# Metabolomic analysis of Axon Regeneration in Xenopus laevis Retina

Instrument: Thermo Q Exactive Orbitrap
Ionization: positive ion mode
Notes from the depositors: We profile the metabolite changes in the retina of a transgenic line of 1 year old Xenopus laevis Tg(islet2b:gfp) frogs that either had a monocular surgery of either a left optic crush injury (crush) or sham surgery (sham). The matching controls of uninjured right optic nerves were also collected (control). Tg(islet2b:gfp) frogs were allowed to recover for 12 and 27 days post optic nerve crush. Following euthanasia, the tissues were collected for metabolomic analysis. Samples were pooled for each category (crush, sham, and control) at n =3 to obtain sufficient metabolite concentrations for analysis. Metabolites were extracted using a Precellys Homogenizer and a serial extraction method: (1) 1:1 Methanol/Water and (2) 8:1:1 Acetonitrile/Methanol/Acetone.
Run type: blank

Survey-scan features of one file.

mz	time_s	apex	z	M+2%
146.9801	377	2.1e4	-	-
85.0765	377	1.9e4	-	-
79.9903	378	4.2e4	-	-
146.1650	378	2.7e4	-	-
203.2227	380	2.6e5	1	-
232.1152	380	6.3e4	-	-
215.2227	380	4.5e4	-	-
226.9511	380	1.9e4	-	-
104.1073	383	8.8e4	1	-
83.0609	387	6.8e4	-	-
104.1073	387	4.8e4	-	-
79.9902	387	3.6e4	-	-
215.1251	389	2.8e5	1	-
352.1818	389	1.6e5	1	-
217.1043	389	1.1e5	-	-
255.1562	389	6.6e4	1	-
213.1094	389	4.9e4	1	-
102.1280	389	4.7e4	-	-
296.2426	389	4.7e4	1	-
257.1354	389	4.0e4	-	-
324.1506	389	3.8e4	1	-
187.0938	389	3.6e4	-	-
229.1407	389	3.4e4	1	-
336.2737	389	2.5e4	-	-
173.0782	389	2.4e4	-	-
203.2228	395	2.1e5	1	-
144.9820	395	7.5e4	1	39
232.1152	395	6.9e4	-	-
127.1230	395	6.9e4	1	-
146.1650	395	3.2e4	-	-
298.3099	395	3.0e4	1	-
226.9511	395	2.8e4	-	-
215.2227	395	2.6e4	-	-
141.1020	395	2.1e4	-	-
113.1075	395	1.9e5	1	-
83.0609	395	1.0e5	-	-
104.1073	395	8.3e4	-	-
106.0459	395	6.9e4	-	-
79.9903	395	6.2e4	-	-
97.0764	395	2.6e4	-	-
227.1250	395	2.4e4	-	-
102.1280	396	5.9e4	-	-
75.1004	396	5.0e4	-	-
215.1250	399	1.7e5	-	-
113.1075	400	1.3e5	-	-
232.1151	400	3.8e4	-	-
146.1650	400	1.9e4	-	-
83.0609	401	7.0e4	-	-
79.9903	401	4.1e4	-	-
105.0426	403	3.1e5	1	-
83.0609	405	7.5e4	-	-
104.1073	405	6.5e4	-	-
79.9903	405	4.7e4	-	-
83.0609	411	5.4e4	-	-
104.1073	411	3.6e4	-	-
102.1280	411	2.8e4	1	-
106.0459	411	2.7e4	-	-
79.9903	411	2.5e4	-	-
75.1004	411	2.0e4	-	-
215.1251	413	1.7e5	-	-
217.1044	413	6.9e4	1	-
213.1094	413	3.4e4	-	-
327.2499	413	1.9e4	1	-
74.0970	418	2.1e5	-	-
105.0426	418	2.1e5	1	-
74.0970	419	1.2e5	-	-
284.3306	420	2.9e5	1	2
337.1457	420	1.3e5	1	-
113.1075	420	1.0e5	1	-
203.2227	420	9.2e4	1	-
217.1043	420	6.6e4	-	-
127.1230	420	6.2e4	1	-
263.0884	420	5.7e4	1	5
255.1562	420	5.3e4	-	-
256.2994	420	4.8e4	-	-
144.9820	420	4.3e4	-	-
125.1073	420	3.8e4	1	-
342.1012	420	3.0e4	1	-
304.2992	420	2.8e4	1	-
332.3304	420	2.7e4	1	-
277.1135	420	2.6e4	1	-
130.1590	420	2.4e4	-	-
187.0938	420	2.2e4	1	-
229.1407	420	2.1e4	-	-
298.3099	420	2.1e4	-	-
146.1650	420	2.1e4	-	-
232.1152	422	4.4e4	-	-
113.1075	426	9.2e4	-	-
337.1457	426	6.7e4	1	-
104.1073	426	5.2e4	-	-
279.0928	426	3.2e4	1	-
106.0460	426	3.2e4	-	-
111.0919	426	2.9e4	-	-
102.1281	426	2.9e4	-	-
127.1230	426	2.8e4	-	-
75.1004	426	2.4e4	-	-
342.1012	426	1.9e4	-	-
284.3306	432	2.0e5	1	-
105.0426	432	1.2e5	-	-
215.1251	432	1.0e5	1	-
